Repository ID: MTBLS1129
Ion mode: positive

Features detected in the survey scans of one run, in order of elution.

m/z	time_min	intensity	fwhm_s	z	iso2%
162.530	0.83	1.4e4	6	2	-
203.007	0.83	1.2e4	4	-	-
346.019	0.83	8.4e3	6	-	-
264.051	0.83	7.7e3	5	2	-
181.025	0.83	6.3e3	3	-	-
196.988	0.83	5.8e3	6	-	-
236.999	0.83	3.6e3	3	-	-
313.053	0.83	1.2e4	6	1	22
347.038	0.83	7.0e3	6	-	-
279.092	0.83	6.3e3	2	-	-
412.981	0.83	4.2e3	6	-	-
210.018	0.84	6.0e3	5	-	-
180.541	0.84	4.1e3	6	-	-
405.057	0.84	3.6e3	5	-	-
402.010	0.84	3.3e3	9	-	-
330.036	0.84	8.5e3	6	-	-
192.008	0.84	7.5e3	6	-	-
573.100	0.84	3.7e3	4	1	-
156.981	0.84	3.2e3	4	-	-
464.096	0.85	6.4e3	3	1	-
137.078	0.86	1.7e4	2	1	-
148.045	0.86	5.2e3	3	-	-
283.024	0.86	1.0e4	5	1	-
204.062	0.86	8.7e3	4	-	-
118.065	0.86	7.3e3	3	-	-
121.065	0.86	6.4e3	4	-	-
220.026	0.86	4.9e3	12	-	-
175.118	0.86	3.3e3	5	-	-
301.077	0.86	3.2e3	12	1	-
266.033	0.87	2.5e4	5	-	-
317.998	0.87	6.8e3	4	-	-
401.101	0.87	4.2e3	2	-	-
349.986	0.87	3.9e3	4	-	-
248.149	0.88	1.3e4	7	-	-
236.999	0.89	3.7e3	3	-	-
344.057	0.91	9.6e3	5	1	-
322.076	0.91	8.6e3	6	-	-
360.023	0.91	7.7e3	5	1	-
202.038	0.91	4.9e3	3	-	-
304.066	0.91	3.5e3	6	-	-
272.956	0.92	6.5e3	2	-	-
189.522	0.92	6.2e3	6	-	-
205.996	0.92	3.7e3	4	-	-
86.096	0.92	1.7e4	3	1	-
216.053	0.92	1.4e4	3	-	-
173.029	0.92	8.2e3	3	1	-
360.028	0.92	7.3e3	7	-	-
180.517	0.92	5.9e3	6	-	-
240.975	0.92	4.6e3	3	-	-
132.102	0.93	1.8e4	3	-	-
279.092	0.93	7.0e3	14	-	-
218.151	0.96	6.9e3	36	-	-
126.990	0.96	3.6e3	8	-	-
158.961	0.96	7.0e3	28	-	-
112.006	0.96	4.9e3	26	-	-
220.026	0.96	4.3e3	3	-	-
231.904	0.96	3.8e3	3	-	-
236.999	0.97	3.8e3	3	-	-
218.977	0.97	3.6e3	12	-	-
176.038	0.98	1.4e4	3	-	-
182.985	0.98	3.2e3	5	-	-
234.065	1.00	7.3e3	4	-	-
300.006	1.00	6.9e3	4	-	-
399.111	1.00	6.1e3	3	1	-
470.182	1.00	6.1e3	3	1	-
327.054	1.00	3.7e3	6	-	-
359.043	1.00	3.6e3	5	-	-
301.143	1.01	1.1e4	3	-	-
347.148	1.01	1.0e4	3	-	-
319.153	1.01	8.4e3	3	1	-
432.237	1.01	8.1e3	2	1	-
233.046	1.01	6.7e3	4	-	-
200.076	1.01	6.2e3	4	-	-
364.138	1.01	4.1e3	3	-	-
318.017	1.01	4.1e3	4	-	-
275.090	1.01	5.6e3	4	-	-
470.189	1.01	5.3e3	3	-	-
77.038	1.02	1.8e4	1	-	-
198.940	1.02	1.7e4	2	-	-
91.053	1.02	1.1e4	2	-	-
350.835	1.02	9.2e3	3	-	-
280.096	1.02	7.8e3	2	-	-
199.187	1.02	5.3e3	19	-	-
101.950	1.02	5.1e3	53	-	-
192.940	1.02	5.0e3	2	-	-
424.039	1.02	3.9e3	2	-	-
216.952	1.02	3.3e3	2	-	-
385.128	1.04	6.0e3	6	-	-
170.065	1.04	3.3e3	6	2	-
613.158	1.04	3.8e3	5	1	-
326.057	1.05	9.9e3	5	2	-
123.040	1.05	6.9e3	43	-	-
307.085	1.05	2.6e4	5	2	-
339.079	1.05	5.2e3	3	-	-
308.082	1.05	3.9e3	3	2	-
257.979	1.06	5.3e3	3	-	-
236.999	1.06	3.4e3	3	-	-
112.008	1.08	4.6e3	4	-	-
255.010	1.08	3.4e3	7	-	-
145.003	1.08	3.2e3	4	-	-
236.070	1.09	2.3e4	13	-	-
176.552	1.09	3.4e3	3	-	-
189.007	1.11	6.6e3	3	-	-
185.023	1.11	4.6e3	29	-	-
130.967	1.11	1.4e4	81	-	-
255.013	1.11	3.2e3	3	-	-
129.979	1.12	3.7e3	13	-	-
236.999	1.13	4.1e3	8	-	-
126.990	1.14	4.0e3	9	-	-
257.979	1.14	6.2e3	3	-	-
279.092	1.15	6.2e3	13	-	-
357.076	1.16	3.3e3	11	-	-
325.919	1.16	3.2e3	15	-	-
316.049	1.17	5.4e3	3	1	-
130.016	1.17	3.5e3	4	-	-
236.070	1.17	2.5e4	5	-	-
175.047	1.17	3.8e3	3	-	-
220.023	1.18	5.4e3	8	-	-
276.143	1.18	4.1e3	6	-	-
167.550	1.18	3.5e3	13	-	-
236.073	1.19	2.6e4	2	-	-
126.991	1.22	4.3e3	25	-	-
195.966	1.22	5.1e3	8	-	-
218.974	1.22	4.4e3	2	-	-
272.936	1.24	4.6e3	3	-	-
195.960	1.24	4.6e3	3	-	-
153.066	1.25	4.2e3	4	-	-
290.086	1.26	1.8e4	5	1	5
272.933	1.26	4.3e3	3	-	-
199.190	1.26	3.2e3	11	-	-
255.945	1.26	7.6e3	23	-	-
255.010	1.28	3.8e3	13	-	-
348.069	1.28	5.0e3	6	-	-
182.985	1.28	3.4e3	52	-	-
129.979	1.30	3.6e3	15	-	-
241.979	1.30	3.4e3	3	-	-
279.910	1.30	3.2e3	26	-	-
218.148	1.31	1.4e4	4	-	-
218.977	1.31	4.4e3	23	-	-
316.052	1.32	6.5e3	96	-	-
185.115	1.32	5.3e3	17	-	-
272.936	1.32	5.0e3	4	-	-
239.966	1.34	3.6e3	17	-	-
220.026	1.34	5.5e3	3	-	-
195.961	1.35	4.7e3	7	-	-
257.979	1.36	6.3e3	14	-	-
220.023	1.37	5.9e3	12	-	-
176.555	1.37	4.3e3	50	-	-
236.999	1.37	3.9e3	6	-	-
218.151	1.38	1.2e4	7	-	-
272.936	1.38	4.6e3	5	-	-
112.006	1.39	4.8e3	47	-	-
218.974	1.39	4.1e3	3	-	-
279.096	1.41	5.4e3	4	-	-
279.910	1.41	3.3e3	10	-	-
186.052	1.41	3.2e3	4	-	-
111.010	1.42	4.8e3	77	-	-
236.999	1.43	3.6e3	5	-	-
236.070	1.44	1.6e4	3	-	-
218.974	1.44	3.8e3	5	-	-
293.075	1.46	4.0e3	7	-	-
322.054	1.46	3.5e3	8	-	-
412.077	1.46	5.4e3	4	-	-
306.081	1.47	1.1e4	6	-	-
229.155	1.47	5.3e3	2	-	-
284.099	1.47	8.0e3	6	-	-
193.004	1.47	6.5e3	6	-	-
574.162	1.47	5.6e3	4	1	-
370.029	1.47	5.0e3	5	-	-
337.064	1.47	3.7e3	6	-	-
159.028	1.48	1.7e4	8	-	-
371.051	1.48	1.0e4	6	-	-
429.067	1.48	5.6e3	6	-	-
154.022	1.48	4.9e3	6	2	-
135.030	1.48	3.3e3	5	-	-
119.035	1.48	8.8e3	6	-	-
237.989	1.48	5.2e3	7	-	-
388.042	1.48	4.3e3	7	-	-
559.392	1.48	4.3e3	3	-	-
220.999	1.49	2.2e4	6	-	-
482.998	1.49	4.7e3	5	-	-
205.022	1.49	3.6e3	6	-	-
88.951	1.52	2.3e4	2	-	-
141.001	1.52	1.9e4	22	-	-
198.940	1.52	1.5e4	1	-	-
88.022	1.52	1.5e4	1	-	-
188.919	1.52	1.4e4	2	-	-
163.029	1.52	1.4e4	2	-	-
350.836	1.52	1.2e4	2	-	-
231.908	1.52	1.2e4	36	-	-
151.034	1.52	1.1e4	2	-	-
318.879	1.52	1.1e4	2	-	-
220.875	1.52	1.0e4	3	-	-
368.846	1.52	7.1e3	3	-	-
317.055	1.52	4.1e3	1	-	-
272.936	1.53	5.3e3	7	-	-
130.016	1.53	3.8e3	8	-	-
241.979	1.53	3.2e3	8	-	-
185.023	1.55	5.5e3	10	-	-
236.995	1.55	3.8e3	3	-	-
